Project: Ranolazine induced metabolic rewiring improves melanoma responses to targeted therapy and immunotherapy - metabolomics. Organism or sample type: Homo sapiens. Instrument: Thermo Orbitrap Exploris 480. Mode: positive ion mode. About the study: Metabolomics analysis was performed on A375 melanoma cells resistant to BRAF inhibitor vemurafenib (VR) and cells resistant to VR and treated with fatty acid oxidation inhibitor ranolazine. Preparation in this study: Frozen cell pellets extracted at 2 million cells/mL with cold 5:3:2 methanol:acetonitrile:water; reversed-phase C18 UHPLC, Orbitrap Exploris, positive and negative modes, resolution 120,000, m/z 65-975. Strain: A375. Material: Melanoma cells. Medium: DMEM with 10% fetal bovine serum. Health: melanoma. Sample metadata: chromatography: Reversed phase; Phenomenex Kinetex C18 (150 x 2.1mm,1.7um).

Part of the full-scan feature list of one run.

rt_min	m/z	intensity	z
1.88	303.058	1.5e5	-
1.88	265.105	1.3e5	-
1.88	174.957	1.2e5	-
1.88	287.146	9.7e4	-
1.88	112.967	9.3e4	-
1.88	419.264	7.7e4	-
1.88	224.988	7.2e4	-
1.88	165.983	7.1e4	-
1.88	181.988	7.0e4	-
1.88	153.993	6.9e4	-
1.88	140.996	6.6e4	-
1.88	100.011	5.9e4	-
1.88	169.134	5.7e4	-
1.88	154.475	4.2e4	-
1.88	92.503	4.2e4	-
1.88	108.023	4.0e4	-
1.88	223.988	6.3e5	-
1.88	109.522	4.7e5	-
1.88	100.510	4.5e5	-
1.88	111.522	4.4e5	-
1.88	98.014	2.7e5	-
1.88	139.988	2.3e5	-
1.88	207.018	1.4e5	-
1.88	141.983	1.0e5	-
1.88	178.991	9.5e4	-
1.88	325.126	8.2e4	-
1.88	249.110	7.5e4	-
1.88	91.009	6.4e4	-
1.88	427.221	6.0e4	-
1.88	469.241	5.3e4	-
1.88	327.178	5.0e4	-
1.88	417.212	4.6e4	-
1.89	251.185	8.0e5	1
1.89	383.204	1.4e5	-
1.89	259.154	1.4e5	-
1.89	295.151	1.4e5	-
1.89	223.169	9.5e4	-
1.89	441.189	9.3e4	-
1.89	209.117	8.4e4	-
1.89	359.170	7.1e4	-
